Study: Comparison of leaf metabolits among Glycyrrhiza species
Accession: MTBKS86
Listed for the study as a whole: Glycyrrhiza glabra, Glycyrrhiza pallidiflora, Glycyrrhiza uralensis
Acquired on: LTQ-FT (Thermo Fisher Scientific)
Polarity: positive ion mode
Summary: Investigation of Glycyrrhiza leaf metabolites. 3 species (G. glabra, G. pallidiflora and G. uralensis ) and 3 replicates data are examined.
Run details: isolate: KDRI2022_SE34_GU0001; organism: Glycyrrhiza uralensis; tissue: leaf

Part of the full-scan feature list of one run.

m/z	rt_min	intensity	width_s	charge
236.184	42.51	1.9e4	22	-
694.402	42.54	7.2e4	8	1
699.357	42.54	6.1e4	11	1
677.375	42.54	2.7e4	9	-
753.329	42.54	2.0e4	17	-
400.220	42.56	3.3e4	8	-
355.109	42.56	3.0e4	8	-
539.577	42.58	1.9e4	25	-
397.201	42.61	3.6e4	34	-
713.261	42.61	1.8e4	9	-
283.060	42.61	1.7e4	7	-
301.071	42.61	1.5e4	17	-
400.220	42.63	7.4e4	5	-
358.141	42.63	6.8e4	9	-
416.249	42.63	2.3e4	9	-
416.231	42.63	2.0e4	9	-
327.159	42.65	5.7e4	5	-
259.092	42.69	7.1e4	12	-
765.438	42.69	6.7e4	11	1
327.151	42.69	3.2e4	5	1
449.269	42.69	2.2e4	9	-
451.284	42.69	1.6e4	4	-
399.220	42.74	7.8e4	7	-
378.037	42.74	7.7e4	8	-
376.041	42.74	7.6e4	5	-
235.182	42.74	4.5e4	8	-
784.474	42.74	2.2e4	9	-
259.094	42.76	4.5e4	12	-
1147.656	42.76	4.3e4	8	1
384.208	42.76	4.1e4	4	-
787.422	42.76	3.8e4	8	1
1166.630	42.76	2.0e4	9	2
975.519	42.78	5.2e4	11	2
784.412	42.78	3.9e4	11	2
782.422	42.78	2.9e4	11	1
1169.637	42.78	2.7e4	11	1
782.451	42.78	2.3e4	9	-
315.152	42.78	2.0e4	11	-
765.424	42.78	1.8e4	8	-
271.097	42.78	1.7e4	8	-
271.188	42.80	9.2e4	11	1
783.468	42.80	6.3e4	11	-
249.206	42.80	3.2e4	8	-
313.144	42.80	3.0e4	12	-
593.303	42.80	2.1e4	12	2
372.121	42.85	4.5e4	8	-
271.183	42.85	2.9e4	11	-
772.449	42.85	2.8e4	5	-
753.328	42.85	2.2e4	13	-
271.191	42.85	1.8e4	9	-
236.184	42.85	1.7e4	5	-
372.107	42.87	6.2e4	8	-
777.405	42.87	3.8e4	16	1
399.206	42.87	2.8e4	13	-
303.050	42.87	1.7e4	8	-
315.050	42.87	1.6e4	8	-
593.277	42.89	8.0e4	16	-
325.144	42.89	2.0e4	12	-
235.181	42.96	8.8e4	16	1
342.141	42.96	4.1e4	4	-
779.421	42.96	3.6e4	9	1
377.042	42.96	2.2e4	9	-
774.465	42.98	2.1e4	7	1
739.389	42.98	1.8e4	8	1
301.064	43.00	3.0e4	8	1
810.903	43.00	1.9e4	25	-
795.416	43.02	2.8e4	13	1
790.460	43.02	1.8e4	12	-
301.064	43.04	5.3e4	8	1
301.074	43.04	3.5e4	11	1
342.146	43.04	3.3e4	11	-
425.197	43.04	2.1e4	9	-
285.076	43.07	2.8e4	8	-
377.042	43.09	2.4e4	5	-
358.128	43.11	3.8e4	5	1
342.134	43.11	2.4e4	7	-
235.178	43.11	2.3e4	18	-
937.483	43.11	2.1e4	11	-
378.025	43.13	2.1e4	36	-
877.495	43.13	2.1e4	13	-
609.294	43.13	2.0e4	30	-
767.309	43.13	1.9e4	19	1
810.919	43.15	5.6e4	26	1
665.352	43.15	5.1e4	11	1
793.400	43.15	3.3e4	8	1
1039.548	43.15	2.3e4	8	-
609.256	43.15	2.1e4	8	-
893.492	43.15	1.6e4	7	-
788.445	43.15	1.5e4	8	-
609.272	43.15	1.5e4	9	-
308.001	43.18	5.7e4	16	-
355.103	43.18	3.7e4	11	-
383.213	43.18	3.6e4	8	1
381.211	43.18	2.4e4	11	1
810.401	43.18	1.8e4	12	-
327.159	43.20	6.5e4	16	1
383.227	43.20	3.5e4	11	1
381.196	43.20	3.0e4	13	-
315.050	43.22	9.0e4	5	-
383.212	43.22	4.6e4	13	1
299.058	43.22	3.6e4	9	-
299.049	43.24	7.8e4	9	1
299.052	43.24	3.7e4	12	1
315.043	43.26	2.8e4	13	-
372.107	43.35	4.6e4	13	-
1093.540	43.35	3.4e4	9	1
372.121	43.35	3.1e4	15	-
763.386	43.37	3.5e4	10	1
705.422	43.37	3.4e4	11	1
376.028	43.37	2.3e4	57	-
763.445	43.37	2.2e4	9	-
754.332	43.37	2.0e4	24	-
763.411	43.37	2.0e4	15	1
236.184	43.37	1.7e4	12	-
235.183	43.37	1.7e4	25	-
758.470	43.40	7.9e4	8	1
543.369	43.40	4.2e4	8	-
309.998	43.40	4.1e4	43	-
367.227	43.40	4.1e4	6	1
767.308	43.40	1.9e4	19	-
723.433	43.40	1.7e4	8	1
371.096	43.40	1.7e4	13	-
1050.587	43.42	1.9e4	15	-
458.254	43.42	1.5e4	19	-
753.329	43.44	4.4e4	28	-
1055.543	43.44	1.7e4	11	1
1118.726	43.44	1.6e4	20	-
235.177	43.47	3.5e4	46	1
363.196	43.47	1.9e4	21	-
1107.555	43.47	1.6e4	6	-
479.280	43.49	7.6e4	10	1
529.278	43.49	4.1e4	12	1
501.262	43.49	2.4e4	9	-
496.306	43.49	2.1e4	9	-
1124.685	43.51	9.2e4	24	1
701.373	43.51	3.3e4	10	1
696.418	43.51	3.0e4	10	-
774.424	43.54	6.9e4	16	1
774.450	43.54	4.2e4	13	1
779.406	43.54	4.0e4	17	1
779.380	43.57	7.5e4	17	1
721.417	43.57	6.4e4	16	1
739.428	43.57	3.7e4	15	1
378.025	43.57	2.0e4	19	-
376.030	43.57	1.8e4	9	1
810.372	43.57	1.6e4	24	2
703.406	43.57	1.6e4	15	1
810.417	43.59	8.4e4	24	2
308.001	43.59	5.5e4	30	1
559.364	43.59	2.0e4	11	-
341.130	43.62	9.5e4	7	1
863.515	43.62	7.5e4	10	1
795.452	43.62	4.0e4	10	1
858.560	43.62	3.3e4	13	1
777.405	43.62	3.1e4	10	1
677.352	43.62	2.8e4	14	1
874.554	43.62	2.5e4	7	-
790.497	43.62	2.1e4	10	-
749.410	43.62	1.7e4	7	-
893.489	43.62	1.7e4	13	-
577.374	43.62	1.6e4	11	-
781.324	43.64	3.5e4	8	1
330.068	43.64	1.9e4	4	-
863.465	43.64	1.6e4	11	1
993.405	43.66	4.0e4	8	1
790.461	43.68	5.3e4	8	1
1123.551	43.68	4.8e4	18	1
795.399	43.68	1.5e4	29	1
1140.550	43.70	2.5e4	11	-
330.061	43.70	1.7e4	5	-
386.113	43.73	2.7e4	7	-
769.251	43.73	2.3e4	12	1
788.225	43.73	1.8e4	11	2
1153.374	43.75	2.8e4	11	-
377.042	43.75	2.1e4	10	-
791.191	43.79	2.7e4	14	1
1139.546	43.81	4.5e4	13	-
376.034	43.81	1.8e4	7	-
388.136	43.81	1.5e4	11	-
795.416	43.84	7.9e4	17	1
329.070	43.84	5.9e4	16	1
383.211	43.84	5.3e4	4	-
795.373	43.84	2.1e4	7	-
874.555	43.84	2.0e4	8	-
775.426	43.84	1.7e4	11	-
689.352	43.86	8.5e4	8	1
386.137	43.86	7.4e4	17	-
879.510	43.86	4.0e4	8	1
381.206	43.86	3.6e4	21	-
649.360	43.86	3.2e4	5	-
309.999	43.86	2.8e4	8	-
937.481	43.86	2.7e4	4	-
811.447	43.86	2.5e4	10	1
684.397	43.86	2.4e4	7	-
314.042	43.86	1.7e4	16	-
259.095	43.86	1.6e4	12	-
689.320	43.86	1.6e4	7	-
271.096	43.92	3.0e4	5	-
451.285	43.92	2.9e4	13	-
783.468	43.95	4.9e4	14	1
257.081	43.95	4.6e4	8	-
313.144	43.95	3.9e4	9	-
784.913	43.95	2.9e4	13	2
259.092	43.95	2.6e4	9	-
782.423	43.95	2.1e4	14	1
315.159	43.95	2.1e4	7	-
259.097	43.97	9.4e4	10	1
765.438	43.97	3.7e4	9	-
787.420	43.97	2.2e4	9	-
1169.637	43.99	2.5e4	12	1
1164.681	43.99	1.8e4	12	-
376.038	44.01	9.3e4	7	-
784.411	44.01	3.3e4	12	-
781.324	44.01	2.1e4	19	1
975.519	44.01	1.7e4	12	-
756.455	44.03	2.4e4	7	-
761.410	44.05	4.6e4	9	1
371.113	44.05	2.2e4	21	-
1124.686	44.08	6.8e4	16	1
753.329	44.08	5.8e4	12	1
895.506	44.08	3.0e4	11	1
767.308	44.08	2.8e4	12	1
890.550	44.08	2.2e4	8	1
812.439	44.08	1.9e4	12	-
609.295	44.08	1.8e4	15	-
608.322	44.10	2.6e4	8	-
479.280	44.10	1.8e4	9	-
751.313	44.12	2.5e4	9	1
380.033	44.14	4.2e4	20	-
777.405	44.14	3.7e4	11	1
737.334	44.14	2.4e4	13	1
861.501	44.14	1.9e4	13	1
772.450	44.14	1.9e4	11	-
789.406	44.14	1.8e4	8	-
810.417	44.17	6.3e4	16	2
378.025	44.17	2.1e4	16	-
976.023	44.19	2.7e4	11	-
400.249	44.19	1.5e4	12	-
271.096	44.21	2.0e4	8	-
782.450	44.21	1.8e4	17	-
383.204	44.26	8.1e4	12	1
259.092	44.30	4.9e4	7	1
787.422	44.30	3.2e4	19	-
328.163	44.32	8.2e4	8	-
765.439	44.32	5.2e4	11	1
709.376	44.32	5.0e4	7	1
271.097	44.32	4.9e4	19	-
313.144	44.32	4.7e4	7	-
976.524	44.32	1.8e4	30	-
315.152	44.34	2.7e4	13	-
376.041	44.36	6.9e4	9	-
271.098	44.36	4.9e4	9	-
311.165	44.36	2.1e4	12	-
378.037	44.41	6.1e4	7	-
383.237	44.41	2.3e4	15	-
259.092	44.45	3.9e4	16	-
327.152	44.45	3.7e4	12	-
341.130	44.45	2.8e4	9	-
285.076	44.45	2.5e4	9	-
824.476	44.45	1.9e4	10	-
359.749	44.45	1.5e4	17	-
381.206	44.48	5.2e4	12	-
301.107	44.48	2.2e4	10	-
225.644	44.48	2.2e4	11	-
807.450	44.48	1.8e4	8	-
781.438	44.48	1.8e4	12	-
1105.653	44.48	1.7e4	10	-
1102.703	44.48	1.6e4	68	-
225.645	44.48	1.6e4	11	-
871.390	44.50	7.8e4	8	1
425.233	44.50	6.5e4	11	1
369.170	44.50	6.5e4	10	1
871.423	44.50	6.4e4	8	1
763.426	44.50	5.8e4	11	1
866.435	44.50	5.6e4	8	1
395.222	44.50	5.0e4	10	-
385.129	44.50	4.0e4	17	-
866.468	44.50	3.9e4	8	1
309.998	44.50	3.7e4	11	-
463.189	44.50	3.3e4	11	-
758.470	44.50	3.0e4	13	1
1033.508	44.50	2.0e4	8	1
225.642	44.50	1.8e4	12	-
225.640	44.50	1.7e4	7	-
225.638	44.50	1.6e4	10	-
796.401	44.52	2.5e4	10	1
235.177	44.52	1.9e4	8	-
1220.671	44.52	1.5e4	7	-
796.444	44.55	8.7e4	10	1
451.276	44.55	6.4e4	11	-
308.001	44.55	6.1e4	17	-
774.466	44.55	5.0e4	13	1
801.400	44.55	4.5e4	10	1
779.377	44.55	2.7e4	12	-
761.407	44.55	2.6e4	9	-
796.429	44.55	2.1e4	11	-
1225.625	44.55	1.7e4	7	-
451.259	44.55	1.6e4	10	-
561.379	44.55	1.5e4	12	-
235.181	44.57	8.4e4	13	-
767.308	44.57	2.0e4	16	1
707.399	44.57	1.9e4	14	-
1101.700	44.62	2.1e4	75	-
861.500	44.65	6.4e4	18	-
339.121	44.65	3.1e4	12	-
479.280	44.67	8.4e4	9	1
1018.598	44.67	7.1e4	20	1
1023.553	44.67	7.0e4	20	1
775.385	44.67	4.0e4	23	1
771.474	44.67	2.5e4	8	-
378.025	44.67	2.3e4	18	1
672.417	44.67	2.1e4	11	-
677.373	44.67	2.1e4	9	-
311.995	44.67	1.9e4	53	-
777.404	44.67	1.5e4	41	-
1034.593	44.70	5.7e4	19	1
1039.548	44.70	5.5e4	14	1
283.060	44.70	3.7e4	12	-
1007.558	44.70	2.5e4	22	1
236.184	44.70	2.2e4	14	-
775.410	44.70	2.0e4	16	-
235.177	44.72	3.2e4	51	-
339.115	44.72	3.0e4	10	1
355.118	44.72	2.6e4	10	-
877.495	44.77	4.9e4	14	1
1118.727	44.77	1.9e4	31	-
786.424	44.77	1.8e4	14	1
1002.603	44.77	1.8e4	19	1
786.466	44.80	7.3e4	14	1
380.033	44.80	4.7e4	59	-
791.379	44.80	2.9e4	12	1
791.406	44.80	2.0e4	14	1
1123.724	44.80	1.7e4	103	-
308.001	44.82	6.3e4	20	-
309.998	44.82	4.5e4	21	-
770.471	44.85	5.7e4	14	-
781.324	44.85	3.4e4	20	-
377.175	44.87	2.0e4	11	-
399.206	44.87	1.8e4	9	1
779.402	44.87	1.5e4	20	-
545.385	44.91	2.1e4	10	-
283.097	44.91	2.0e4	11	-
236.184	44.91	2.0e4	22	-
904.473	44.91	1.9e4	12	1
869.492	44.91	1.6e4	15	1
909.428	44.91	1.5e4	12	-
353.269	44.94	8.9e4	12	1
904.530	44.94	8.7e4	12	1
1051.621	44.94	8.3e4	10	1
909.485	44.94	7.9e4	12	1
515.322	44.94	6.8e4	12	1
1046.668	44.94	6.0e4	10	1
368.230	44.97	4.9e4	6	-
309.999	44.97	3.4e4	10	-
532.341	44.97	2.1e4	12	-
583.416	44.97	1.9e4	8	-
553.279	44.97	1.6e4	14	-
532.366	44.97	1.5e4	8	-
439.176	45.01	9.6e4	7	1
379.191	45.01	3.9e4	6	1
311.164	45.01	2.5e4	14	-
891.474	45.01	2.0e4	16	1
915.490	45.01	1.8e4	7	-
782.327	45.01	1.7e4	20	-
381.207	45.04	5.1e4	12	1
875.480	45.04	3.0e4	22	1
737.334	45.04	2.8e4	19	-
401.173	45.04	2.2e4	8	-
442.199	45.04	2.0e4	10	-
433.259	45.04	1.8e4	13	-
329.066	45.06	4.3e4	6	-
386.132	45.06	4.2e4	5	-
761.410	45.06	1.6e4	24	1
385.118	45.09	4.6e4	12	1
385.134	45.09	3.0e4	10	1
810.401	45.09	1.7e4	54	-
367.232	45.11	3.3e4	16	1
925.480	45.13	7.5e4	10	1
920.524	45.13	6.3e4	11	1
367.218	45.13	6.2e4	16	1
496.306	45.13	4.1e4	10	-
329.066	45.13	3.9e4	6	-
501.262	45.13	3.8e4	11	1
974.581	45.13	2.7e4	8	1
423.217	45.13	2.6e4	10	-
979.536	45.13	2.3e4	7	1
920.466	45.13	1.8e4	10	-
1087.556	45.13	1.7e4	11	1
705.384	45.20	1.8e4	16	-
796.429	45.20	1.6e4	21	-
1021.537	45.20	1.5e4	11	1
904.529	45.23	7.4e4	10	1
617.367	45.23	1.9e4	11	-
909.428	45.23	1.5e4	10	1
610.285	45.25	8.6e4	120	-
909.484	45.25	8.0e4	10	1
384.225	45.25	7.0e4	11	-
383.212	45.25	4.9e4	8	1
327.159	45.25	4.7e4	11	1
383.227	45.25	3.6e4	11	1
